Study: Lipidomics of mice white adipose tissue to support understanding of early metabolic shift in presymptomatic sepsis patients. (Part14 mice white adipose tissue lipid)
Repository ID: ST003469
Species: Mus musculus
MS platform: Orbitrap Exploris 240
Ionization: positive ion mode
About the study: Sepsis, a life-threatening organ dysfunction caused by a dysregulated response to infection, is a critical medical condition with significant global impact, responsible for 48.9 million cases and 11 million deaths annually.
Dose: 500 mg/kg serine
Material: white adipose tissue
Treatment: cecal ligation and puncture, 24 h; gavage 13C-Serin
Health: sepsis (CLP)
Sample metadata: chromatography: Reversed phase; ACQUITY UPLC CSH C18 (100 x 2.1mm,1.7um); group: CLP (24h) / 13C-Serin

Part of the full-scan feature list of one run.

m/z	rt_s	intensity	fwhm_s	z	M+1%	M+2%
301.058	65	1.1e6	3	1	14	-
227.022	65	7.4e5	3	-	-	-
502.293	65	6.5e6	4	1	27	6
448.342	65	2.5e6	4	1	26	-
554.288	65	1.3e6	3	1	33	-
820.599	65	1.1e6	5	1	48	15
497.305	65	9.9e5	3	1	33	-
519.286	65	8.8e5	3	-	-	-
572.335	65	8.3e5	4	1	30	-
273.112	65	8.1e5	4	1	21	-
620.358	66	3.8e6	3	1	41	10
564.296	66	3.5e6	3	1	35	7
476.337	66	2.3e6	5	1	34	-
403.248	66	2.0e6	5	1	26	-
776.573	66	1.4e6	5	1	42	-
592.327	66	1.4e6	3	1	28	-
448.306	66	1.3e6	3	1	28	-
452.314	67	2.2e6	4	1	23	-
353.188	67	1.9e6	3	1	19	-
316.321	67	1.7e6	4	1	22	-
732.547	67	1.6e6	5	1	45	13
547.269	67	1.0e6	3	1	38	-
425.230	67	8.5e5	5	1	26	-
672.434	67	7.7e5	10	3	120	-
424.342	67	4.2e6	4	1	28	-
335.133	67	1.1e6	7	1	24	-
410.348	68	5.6e6	5	1	23	3
688.521	68	2.3e6	5	1	35	7
393.321	68	1.4e6	5	1	21	-
530.288	69	1.5e6	4	1	32	6
644.495	69	2.3e6	5	1	34	9
366.322	69	2.1e6	5	1	18	-
482.324	69	1.5e6	4	1	28	-
422.384	69	7.7e5	5	1	24	-
349.295	70	3.7e6	5	1	22	3
288.290	70	1.4e6	4	1	18	-
410.267	70	1.4e6	3	1	21	-
351.251	70	7.8e5	5	1	24	-
318.300	71	5.4e6	3	1	19	3
600.468	71	2.5e6	5	1	35	6
478.293	71	9.3e5	7	1	34	-
305.269	71	1.7e6	5	1	19	-
570.356	71	1.1e6	5	1	31	9
556.442	72	2.5e6	5	1	31	7
357.261	73	7.5e5	3	1	19	-
512.416	74	2.5e6	5	1	31	5
468.389	75	2.5e6	6	1	26	-
702.536	76	7.8e5	9	1	39	9
215.083	77	9.8e5	3	1	9	-
386.282	77	9.3e5	3	1	22	-
414.322	77	8.4e5	5	1	26	-
271.146	77	7.5e5	4	1	16	26
424.363	77	2.0e6	6	1	25	-
284.331	77	7.7e5	4	1	19	-
548.386	78	1.5e6	5	1	34	-
658.510	78	9.7e5	9	1	36	-
370.295	79	1.5e6	4	1	26	-
572.371	79	1.2e6	8	1	39	-
380.337	79	7.3e5	6	1	32	-
363.311	80	1.3e6	6	1	18	-
614.484	80	1.1e6	9	1	37	-
383.277	81	2.3e6	4	1	23	-
570.458	81	1.2e6	9	1	35	-
544.338	81	1.0e6	4	1	35	-
634.291	81	7.7e5	4	1	34	-
518.322	81	2.8e6	4	1	30	-
284.295	81	2.6e6	4	1	20	-
600.468	81	8.6e5	4	1	33	-
534.296	81	7.3e5	3	1	22	-
470.384	82	7.1e5	5	1	26	-
286.310	82	1.9e6	3	1	18	-
317.248	82	1.2e6	4	1	18	-
530.324	82	1.1e6	4	1	35	-
319.284	82	8.3e5	6	1	25	-
356.352	83	7.0e5	5	-	-	-
402.358	84	4.6e6	3	1	23	-
444.368	84	2.6e6	5	1	25	-
526.431	84	1.2e6	10	1	33	-
480.308	84	4.0e6	4	1	27	-
512.416	84	9.0e5	5	1	35	-
270.315	84	9.0e5	4	-	-	-
550.350	84	8.7e5	4	1	34	-
454.293	85	3.0e6	4	1	31	-
528.393	85	1.5e6	4	-	-	-
501.087	86	6.4e6	4	1	40	33
485.113	86	5.8e6	4	1	45	28
355.070	86	5.4e6	4	1	35	17
299.078	86	5.1e6	4	1	13	-
281.051	86	4.5e6	4	1	15	14
202.078	86	4.5e6	4	1	10	-
224.062	86	4.4e6	4	1	8	4
225.043	86	3.8e6	4	-	-	-
522.204	86	3.6e6	5	1	51	34
300.061	86	2.9e6	4	-	-	-
225.060	86	2.8e6	4	-	-	-
524.361	86	2.1e6	4	1	16	-
301.058	86	2.1e6	4	1	11	-
429.089	86	2.1e6	4	1	27	22
467.126	86	2.0e6	4	1	24	-
227.022	86	1.3e6	4	-	-	-
482.405	86	1.3e6	10	1	39	-
342.337	86	1.2e6	3	1	25	-
494.173	86	1.2e6	5	-	-	-
203.086	86	1.0e6	4	-	-	-
248.059	86	9.8e5	4	-	-	-
512.184	86	7.8e5	4	-	-	-
449.115	86	7.2e5	3	-	-	-
576.332	86	4.1e6	4	1	43	8
256.300	86	2.0e6	4	1	20	-
590.349	86	1.6e6	4	1	38	-
468.390	86	1.2e6	4	-	-	-
618.379	86	7.6e5	4	1	37	-
399.311	87	2.8e6	3	1	25	-
439.303	87	2.2e6	4	1	20	-
357.300	87	1.7e6	4	1	25	-
462.379	87	1.7e6	3	1	35	-
339.289	87	1.2e6	3	-	-	-
438.379	87	1.1e6	11	1	26	-
417.321	88	9.7e5	3	1	20	-
490.410	88	9.1e5	3	-	-	-
424.363	88	1.0e6	4	1	25	-
487.352	89	9.9e5	4	1	28	-
508.303	90	8.2e5	3	1	28	-
286.310	90	2.5e6	4	1	18	-
368.352	90	1.2e6	3	1	24	-
480.345	91	3.6e6	5	1	27	4
344.352	92	8.2e5	3	1	26	-
523.097	92	7.2e5	4	1	44	31
412.379	94	1.7e6	4	1	27	4
414.358	94	7.6e5	9	1	26	-
682.364	94	1.4e6	4	1	40	8
355.070	94	8.3e5	4	-	-	-
654.332	95	4.0e6	4	1	35	9
710.395	95	2.2e6	4	1	43	11
637.305	95	1.2e6	4	1	39	8
472.400	95	9.2e5	5	1	27	-
510.356	96	1.2e6	5	1	30	5
438.298	97	3.3e6	5	1	25	3
299.258	98	9.5e5	9	1	21	-
504.390	100	2.5e6	5	1	32	12
532.421	100	2.3e6	4	1	30	6
441.321	100	2.3e6	5	1	28	4
481.314	100	1.7e6	4	1	26	5
381.300	100	1.7e6	4	1	24	4
476.358	100	1.4e6	4	1	29	5
518.405	100	8.3e5	5	1	33	-
459.332	100	7.7e5	4	1	27	-
458.384	102	1.9e6	3	1	29	-
486.415	102	1.6e6	4	1	30	30
435.308	102	1.2e6	3	1	28	-
472.400	102	7.6e5	3	1	31	-
462.313	105	3.0e6	4	1	31	-
389.224	105	1.3e6	4	1	24	-
434.282	105	1.1e6	3	1	29	-
333.161	105	8.1e5	4	1	22	-
435.308	107	9.2e5	3	1	27	-
486.415	108	1.5e6	4	1	29	-
428.301	108	8.7e5	4	1	25	-
562.387	108	1.6e6	4	1	31	-
464.410	108	7.8e5	3	1	29	-
498.416	108	7.6e5	5	1	32	-
382.368	110	4.1e6	4	1	27	4
300.290	110	4.2e6	4	1	21	3
523.097	113	9.8e5	3	1	40	35
361.231	113	8.2e5	4	1	21	-
380.331	115	1.3e6	4	1	30	4
427.303	115	1.3e6	3	1	21	-
387.311	115	8.5e5	4	1	27	-
314.342	117	2.1e6	4	1	23	-
454.389	117	1.7e6	6	1	33	6
326.305	118	1.6e6	4	1	22	-
490.316	119	2.1e6	3	1	36	-
430.389	119	1.8e6	5	1	31	-
511.246	119	1.4e6	3	1	26	-
472.400	119	1.1e6	8	1	36	-
550.387	119	8.2e5	4	-	-	-
298.347	120	4.3e6	5	1	25	-
445.120	120	3.2e6	5	1	34	24
568.191	120	2.1e6	5	1	48	26
227.022	120	1.1e6	5	-	-	-
202.078	121	5.9e6	5	1	14	-
559.131	121	3.7e6	4	1	48	36
297.082	121	3.2e6	4	1	11	14
315.093	121	2.2e6	5	1	27	-
299.062	121	2.1e6	5	1	28	16
375.095	121	2.0e6	5	1	26	-
203.086	121	1.3e6	5	-	-	-
224.063	121	9.7e5	5	-	-	-
225.061	121	9.0e5	5	-	-	-
581.188	121	7.5e5	4	-	-	-
225.043	121	2.6e6	5	-	-	-
417.337	121	1.6e6	4	1	37	-
281.053	121	1.5e6	5	-	-	-
248.059	121	9.3e5	5	-	-	-
503.108	121	8.9e5	4	1	41	-
490.426	121	7.6e5	4	-	-	-
539.298	122	1.7e6	4	-	-	-
523.324	123	4.5e6	4	1	31	5
560.416	123	1.8e6	5	1	28	-
441.321	123	1.0e6	3	-	-	-
